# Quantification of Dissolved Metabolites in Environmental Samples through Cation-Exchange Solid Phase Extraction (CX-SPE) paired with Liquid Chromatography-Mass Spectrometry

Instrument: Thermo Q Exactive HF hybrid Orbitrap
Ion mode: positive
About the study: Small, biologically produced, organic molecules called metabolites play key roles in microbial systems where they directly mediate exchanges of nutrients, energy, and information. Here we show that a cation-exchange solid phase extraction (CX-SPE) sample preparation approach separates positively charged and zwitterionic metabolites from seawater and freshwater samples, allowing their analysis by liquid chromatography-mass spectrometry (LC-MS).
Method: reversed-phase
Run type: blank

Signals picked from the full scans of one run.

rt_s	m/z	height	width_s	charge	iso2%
45	256.080	1.1e5	1	-	-
45	134.118	1.0e5	2	-	-
45	247.129	1.0e5	3	-	-
45	135.011	9.6e4	4	-	-
45	246.043	9.0e4	3	-	-
45	119.992	4.6e5	4	-	-
45	158.961	4.1e5	3	-	-
45	274.122	3.8e5	3	-	-
45	216.094	3.3e5	29	-	-
45	222.492	2.2e5	3	-	-
45	216.033	2.2e5	4	-	-
45	103.062	2.1e5	2	-	-
45	144.077	1.8e5	4	-	-
45	139.112	1.2e5	11	-	-
45	153.127	1.1e5	6	-	-
45	153.055	1.1e5	13	-	-
45	241.002	1.1e5	6	-	-
45	182.154	1.0e5	10	-	-
45	94.066	4.7e5	12	-	-
45	146.081	3.7e5	2	-	-
45	261.981	2.6e5	4	-	-
45	309.106	1.9e5	2	-	-
45	273.054	1.6e5	3	-	-
45	201.976	1.4e5	8	-	-
45	98.024	1.3e5	2	-	-
45	119.086	1.0e5	11	-	-
45	90.916	9.4e4	4	-	-
45	106.948	9.0e4	3	-	-
45	218.009	8.8e4	2	-	-
46	132.077	2.7e5	4	-	-
46	168.066	2.4e5	6	-	-
46	249.054	2.1e5	5	-	-
46	356.059	2.0e5	4	-	-
46	228.032	1.7e5	4	-	-
46	185.006	1.5e5	6	-	-
46	189.087	1.3e5	6	-	-
46	141.091	1.1e5	10	-	-
46	110.522	1.1e5	1	-	-
46	189.123	8.8e4	11	-	-
46	224.092	8.7e4	2	-	-
46	101.035	8.4e4	4	-	-
46	182.045	3.4e5	2	-	-
46	142.086	2.7e5	6	-	-
46	168.025	1.8e5	7	-	-
46	177.033	1.8e5	4	-	-
46	163.001	1.7e5	4	-	-
46	158.045	1.7e5	3	-	-
46	112.040	1.7e5	6	-	-
46	171.138	8.4e4	6	-	-
46	198.076	8.4e4	9	-	-
46	131.082	3.5e5	4	-	-
46	129.066	3.4e5	7	-	-
46	137.971	3.0e5	5	-	-
46	136.018	1.8e5	4	-	-
46	150.965	1.5e5	3	-	-
46	176.960	1.3e5	6	-	-
46	175.108	1.3e5	6	-	-
46	352.028	1.2e5	4	-	-
46	104.968	9.3e4	4	-	-
46	217.118	8.6e4	8	-	-
47	274.038	4.8e5	3	-	-
47	100.937	4.0e5	4	-	-
47	178.998	2.4e5	6	-	-
47	210.019	2.0e5	5	-	-
47	115.948	1.7e5	4	-	-
47	317.190	1.6e5	3	-	-
47	239.041	1.4e5	7	-	-
47	95.061	1.1e5	8	-	-
47	330.951	1.1e5	3	-	-
47	348.180	9.5e4	2	-	-
47	256.027	9.1e4	6	-	-
47	105.104	8.8e4	2	-	-
47	153.091	8.4e4	13	-	-
47	113.071	5.5e5	3	-	-
47	146.081	4.0e5	2	-	-
47	102.013	3.3e5	7	-	-
47	119.961	3.1e5	5	-	-
47	180.380	2.2e5	4	-	-
47	136.994	2.0e5	4	-	-
47	111.969	1.9e5	9	-	-
47	110.522	1.9e5	4	-	-
47	181.646	1.8e5	3	-	-
47	199.029	1.8e5	7	-	-
47	208.039	1.7e5	7	-	-
47	184.540	1.7e5	2	-	-
47	174.087	1.4e5	5	-	-
47	167.998	1.3e5	3	-	-
47	129.979	1.3e5	9	-	-
47	195.968	1.2e5	8	-	-
47	125.002	1.1e5	6	-	-
47	223.015	1.0e5	4	-	-
47	115.087	9.8e4	5	-	-
47	157.047	9.1e4	8	-	-
47	203.009	8.9e4	1	-	-
47	416.216	8.8e4	4	-	-
47	148.019	4.2e5	8	-	-
47	123.041	3.9e5	8	-	-
47	126.972	3.1e5	5	-	-
47	111.021	2.1e5	8	-	-
47	135.044	2.0e5	5	-	-
